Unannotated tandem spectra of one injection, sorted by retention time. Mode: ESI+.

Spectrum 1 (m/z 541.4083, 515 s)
87.045=54 | 117.088=42 | 135.112=23 | 175.129=39 | 227.194=44 | 282.274=61 | 283.285=44 | 311.290=49 | 313.296=34 | 514.736=26 | 538.542=63 | 539.393=34 | 539.579=25 | 541.407=999

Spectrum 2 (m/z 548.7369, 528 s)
87.042=132 | 99.079=294 | 117.089=999 | 118.096=162 | 146.112=110 | 171.135=471 | 175.132=510 | 176.140=158 | 227.204=217 | 233.178=540 | 255.230=396 | 256.235=140 | 291.217=124 | 311.300=106

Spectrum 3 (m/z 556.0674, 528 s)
81.031=34 | 81.071=28 | 117.090=69 | 175.131=80 | 186.124=46 | 227.199=91 | 233.173=89 | 249.186=21 | 278.238=23 | 349.258=27 | 441.362=36 | 536.507=21 | 553.408=999 | 554.413=383

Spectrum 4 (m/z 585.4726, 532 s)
115.075=135 | 117.088=169 | 138.138=104 | 170.156=101 | 233.178=116 | 236.173=110 | 283.266=126 | 311.295=123 | 337.280=113 | 468.384=107 | 525.423=101 | 583.419=803 | 583.452=999 | 585.478=800

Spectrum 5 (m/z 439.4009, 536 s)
81.069=59 | 91.053=36 | 98.984=999 | 100.989=100 | 107.087=73 | 116.992=80 | 117.999=36 | 123.115=58 | 133.103=34 | 179.144=38 | 217.192=45 | 421.384=66 | 436.393=49 | 437.236=59

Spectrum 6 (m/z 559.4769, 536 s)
87.042=114 | 117.093=132 | 149.132=117 | 175.144=71 | 229.170=65 | 235.169=66 | 277.211=123 | 291.229=75 | 319.262=93 | 445.286=65 | 541.469=104 | 556.389=84 | 557.467=138 | 559.470=999

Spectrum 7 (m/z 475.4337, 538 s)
98.984=999 | 116.998=104 | 151.099=78 | 161.114=39 | 184.114=43 | 267.171=174 | 268.171=43 | 311.286=54 | 385.371=48 | 435.361=146 | 436.365=71 | 473.282=59 | 473.320=77 | 475.429=55

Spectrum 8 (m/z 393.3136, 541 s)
123.114=146 | 167.081=89 | 182.104=89 | 183.116=79 | 185.129=92 | 186.144=76 | 199.144=108 | 209.136=89 | 214.124=82 | 217.149=105 | 251.167=111 | 268.182=488 | 391.340=89 | 393.319=999

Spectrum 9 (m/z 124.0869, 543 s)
84.064=58 | 124.086=999

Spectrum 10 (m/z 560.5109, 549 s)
87.044=108 | 227.199=160 | 281.294=149 | 282.281=636 | 283.269=117 | 299.301=125 | 310.309=999 | 327.332=156 | 339.284=102 | 367.356=145 | 368.359=104 | 543.495=177 | 557.462=128 | 558.462=143

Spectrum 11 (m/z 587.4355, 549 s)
108.084=253 | 117.090=688 | 137.105=219 | 146.108=213 | 175.134=999 | 176.135=204 | 227.197=204 | 233.172=654 | 349.263=173 | 558.015=222 | 584.456=527 | 585.418=194 | 585.461=204 | 585.497=173

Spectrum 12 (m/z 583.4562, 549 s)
108.085=57 | 117.090=101 | 133.084=37 | 157.121=42 | 175.134=115 | 233.178=56 | 252.264=42 | 255.236=54 | 562.519=60 | 580.392=46 | 580.528=90 | 581.434=456 | 581.550=42 | 583.458=999

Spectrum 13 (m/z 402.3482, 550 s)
123.044=11 | 136.051=101 | 137.059=262 | 138.065=91 | 149.060=18 | 150.066=33 | 151.074=11 | 159.078=12 | 163.074=28 | 177.090=200 | 178.090=13 | 191.103=12 | 206.129=13 | 402.349=999

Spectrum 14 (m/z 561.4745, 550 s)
227.200=999 | 228.204=117 | 229.204=35 | 281.295=40 | 282.277=464 | 299.309=47 | 309.322=61 | 310.310=536 | 327.329=43 | 367.355=239 | 368.358=58 | 559.385=180 | 559.475=41 | 561.479=78

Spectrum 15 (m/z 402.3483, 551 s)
121.063=16 | 124.053=16 | 136.051=86 | 137.059=236 | 138.066=87 | 149.058=15 | 150.067=40 | 151.073=14 | 163.073=26 | 177.090=240 | 178.094=28 | 191.106=21 | 192.110=14 | 402.349=999

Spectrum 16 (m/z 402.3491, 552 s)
121.064=42 | 136.051=165 | 137.059=367 | 138.067=126 | 139.066=29 | 149.062=34 | 149.098=37 | 150.063=75 | 159.080=37 | 163.076=66 | 177.090=316 | 191.106=59 | 400.361=42 | 402.348=999

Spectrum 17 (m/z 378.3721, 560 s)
84.081=60 | 113.136=73 | 133.094=118 | 138.091=97 | 184.167=66 | 187.144=63 | 224.140=52 | 227.206=144 | 313.296=52 | 359.355=58 | 376.291=52 | 376.361=50 | 378.369=999

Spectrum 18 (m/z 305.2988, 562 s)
80.053=418 | 303.303=442 | 305.301=999

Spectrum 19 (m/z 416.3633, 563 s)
123.082=136 | 150.067=347 | 151.073=988 | 152.079=265 | 163.147=85 | 177.087=177 | 190.098=101 | 191.103=426 | 193.132=106 | 219.146=134 | 303.220=90 | 323.269=85 | 414.387=115 | 416.364=999

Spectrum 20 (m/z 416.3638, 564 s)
119.085=72 | 133.086=41 | 138.066=36 | 150.066=36 | 151.075=999 | 152.080=156 | 163.071=35 | 177.090=113 | 191.105=382 | 192.114=47 | 205.121=133 | 221.224=35 | 369.349=44 | 416.367=824

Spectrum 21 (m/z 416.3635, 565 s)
111.115=20 | 122.074=28 | 123.080=39 | 135.078=22 | 150.069=108 | 151.075=792 | 152.078=77 | 164.082=45 | 176.083=18 | 177.090=133 | 191.107=243 | 205.124=44 | 414.297=16 | 416.365=999

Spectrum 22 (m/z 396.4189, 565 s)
123.080=37 | 130.078=28 | 144.133=33 | 147.076=44 | 149.130=41 | 172.167=67 | 173.100=39 | 183.102=37 | 200.202=33 | 284.291=40 | 370.155=31 | 394.201=28 | 394.359=84 | 396.422=999

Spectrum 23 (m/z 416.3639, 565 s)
122.070=14 | 123.081=26 | 135.081=20 | 150.067=117 | 151.074=720 | 152.080=102 | 164.081=17 | 165.088=12 | 173.094=16 | 177.090=65 | 191.105=140 | 192.110=19 | 205.121=32 | 416.364=999

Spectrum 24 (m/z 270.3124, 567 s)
85.101=54 | 95.087=61 | 131.083=57 | 270.314=999

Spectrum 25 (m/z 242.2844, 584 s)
85.099=159 | 242.283=999

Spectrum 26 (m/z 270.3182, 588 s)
269.191=35 | 269.266=35 | 270.284=143 | 270.314=999

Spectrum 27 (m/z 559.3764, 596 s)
149.106=126 | 205.157=93 | 243.080=106 | 264.270=146 | 279.235=222 | 280.235=99 | 282.277=93 | 335.268=112 | 357.289=99 | 503.424=103 | 513.426=119 | 515.316=291 | 557.455=96 | 559.381=999

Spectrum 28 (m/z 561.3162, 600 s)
175.137=71 | 247.090=94 | 247.241=66 | 264.270=340 | 282.279=91 | 307.275=76 | 310.309=86 | 458.291=76 | 515.314=203 | 546.524=398 | 558.236=99 | 559.382=999 | 559.511=150 | 561.322=852

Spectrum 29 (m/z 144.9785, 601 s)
117.070=55 | 121.964=999 | 122.960=35 | 131.962=212

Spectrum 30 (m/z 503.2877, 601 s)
157.095=61 | 194.156=78 | 257.163=44 | 269.148=41 | 311.279=68 | 399.241=156 | 411.262=46 | 457.274=168 | 496.842=44 | 500.347=83 | 501.330=219 | 501.376=139 | 501.434=119 | 503.281=999

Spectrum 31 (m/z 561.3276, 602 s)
124.088=96 | 139.073=87 | 147.069=107 | 262.879=84 | 264.271=290 | 282.270=125 | 327.087=81 | 469.303=104 | 515.321=261 | 546.515=232 | 558.358=81 | 559.385=886 | 559.521=96 | 561.323=999

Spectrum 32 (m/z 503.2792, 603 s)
131.087=94 | 271.218=91 | 288.199=158 | 337.101=61 | 341.290=76 | 445.238=55 | 447.208=64 | 455.481=61 | 457.280=91 | 475.287=76 | 495.576=85 | 501.369=119 | 501.425=61 | 503.278=999

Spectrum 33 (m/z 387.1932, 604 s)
133.082=71 | 168.074=62 | 179.108=62 | 220.859=47 | 283.141=56 | 285.135=80 | 325.331=83 | 342.182=92 | 385.252=104 | 387.194=999

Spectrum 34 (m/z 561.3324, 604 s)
81.069=47 | 174.085=54 | 199.170=53 | 264.264=84 | 265.268=89 | 282.282=87 | 294.139=67 | 361.398=49 | 423.416=67 | 443.377=42 | 515.301=45 | 559.380=999 | 559.427=67 | 559.536=127

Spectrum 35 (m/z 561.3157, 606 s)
121.104=60 | 124.088=89 | 155.074=63 | 283.151=56 | 303.110=58 | 310.314=54 | 415.232=74 | 471.327=58 | 472.956=76 | 515.321=72 | 533.304=58 | 559.381=999 | 559.500=54 | 559.536=152

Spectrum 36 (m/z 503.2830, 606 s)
265.266=70 | 285.164=57 | 311.283=60 | 399.246=134 | 437.190=57 | 455.432=60 | 457.275=124 | 462.718=65 | 500.394=154 | 501.253=65 | 501.338=147 | 501.405=137 | 501.519=57 | 503.283=999

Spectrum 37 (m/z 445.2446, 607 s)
109.101=61 | 139.080=64 | 161.091=61 | 239.044=84 | 263.229=64 | 267.212=93 | 341.198=102 | 377.163=64 | 399.233=64 | 399.306=67 | 442.916=81 | 443.299=264 | 443.335=288 | 445.242=999

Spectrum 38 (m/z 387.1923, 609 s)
91.050=396 | 115.955=396 | 221.959=285 | 341.191=999 | 385.239=444 | 385.295=825

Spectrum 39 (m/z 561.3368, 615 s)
175.137=65 | 179.179=65 | 269.237=51 | 304.231=54 | 310.314=82 | 404.209=74 | 412.359=45 | 515.322=119 | 516.321=93 | 558.469=62 | 559.378=999 | 559.486=48 | 559.557=54 | 559.728=51

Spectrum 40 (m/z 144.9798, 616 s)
103.954=66 | 121.965=999 | 131.961=161 | 144.979=183

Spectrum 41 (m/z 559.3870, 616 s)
89.056=406 | 124.090=828 | 159.112=437 | 223.167=390 | 225.130=671 | 227.110=531 | 256.264=312 | 413.283=343 | 446.978=468 | 451.327=328 | 458.288=328 | 515.331=999 | 516.316=343 | 557.364=671

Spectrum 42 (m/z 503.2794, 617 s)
201.128=81 | 388.336=78 | 411.268=65 | 439.166=70 | 457.246=54 | 457.280=94 | 459.281=54 | 500.380=86 | 501.341=94 | 501.379=46 | 503.282=999

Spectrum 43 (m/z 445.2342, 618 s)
165.072=433 | 224.144=433 | 279.165=283 | 341.187=483 | 353.228=383 | 376.351=350 | 387.137=366 | 400.281=266 | 424.395=316 | 437.999=449 | 443.292=999 | 443.440=333

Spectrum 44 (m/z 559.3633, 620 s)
97.101=785 | 107.088=904 | 128.051=452 | 241.216=476 | 284.196=428 | 299.144=452 | 311.286=594 | 315.285=476 | 457.279=880 | 515.320=999 | 527.481=428 | 555.739=404 | 556.529=618 | 557.400=571

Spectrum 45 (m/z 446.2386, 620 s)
141.976=466 | 147.079=383 | 236.876=283 | 278.709=350 | 326.096=316 | 354.675=316 | 381.298=283 | 391.205=416 | 399.233=999 | 422.810=316 | 443.313=699

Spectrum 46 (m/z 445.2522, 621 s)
87.045=673 | 97.098=652 | 248.088=530 | 283.148=714 | 353.181=612 | 362.188=612 | 382.704=530 | 390.209=938 | 399.238=775 | 401.719=918 | 429.096=612 | 443.295=897 | 443.331=999 | 443.428=530

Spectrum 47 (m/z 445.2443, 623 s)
173.094=74 | 205.086=86 | 255.223=60 | 264.052=60 | 284.160=80 | 286.011=83 | 341.203=123 | 353.664=83 | 399.165=106 | 399.240=68 | 400.253=120 | 401.214=68 | 443.334=254 | 445.243=999

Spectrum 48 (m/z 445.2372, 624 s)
80.950=87 | 137.057=67 | 171.085=70 | 264.979=48 | 296.323=48 | 390.693=76 | 399.235=107 | 400.232=45 | 443.302=177 | 445.238=999

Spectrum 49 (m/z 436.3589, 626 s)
80.976=40 | 98.983=999 | 116.995=100 | 206.997=29 | 249.020=31 | 267.174=35 | 303.117=40 | 394.975=25 | 434.210=21

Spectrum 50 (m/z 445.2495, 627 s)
205.247=480 | 223.069=400 | 269.121=380 | 275.098=639 | 275.201=500 | 341.191=380 | 399.242=760 | 400.231=939 | 429.993=380 | 442.351=480 | 443.276=859 | 443.292=999 | 443.344=579

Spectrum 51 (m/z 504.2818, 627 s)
141.086=229 | 208.107=337 | 241.100=257 | 381.245=270 | 381.356=257 | 432.141=297 | 432.359=270 | 438.195=297 | 457.287=689 | 501.340=229 | 502.453=257 | 504.284=999

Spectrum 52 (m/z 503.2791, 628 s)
165.160=56 | 167.068=100 | 168.074=58 | 382.431=41 | 411.271=51 | 457.274=102 | 473.520=80 | 500.326=44 | 500.355=49 | 501.337=95 | 501.376=49 | 501.520=44 | 503.283=999

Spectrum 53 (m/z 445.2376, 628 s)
133.089=45 | 180.975=67 | 183.048=77 | 271.105=57 | 341.190=64 | 342.201=57 | 357.139=40 | 399.237=154 | 441.972=47 | 442.326=42 | 442.364=55 | 443.248=117 | 443.306=389 | 445.240=999

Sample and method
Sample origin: Homo sapiens
Mass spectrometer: maXis
Study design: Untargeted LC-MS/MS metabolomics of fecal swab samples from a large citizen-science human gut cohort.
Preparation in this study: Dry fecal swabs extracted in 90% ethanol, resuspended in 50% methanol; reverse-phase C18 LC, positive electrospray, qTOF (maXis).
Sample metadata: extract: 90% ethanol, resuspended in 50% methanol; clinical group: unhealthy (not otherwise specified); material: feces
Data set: AmericanGut3K dataset
Accession: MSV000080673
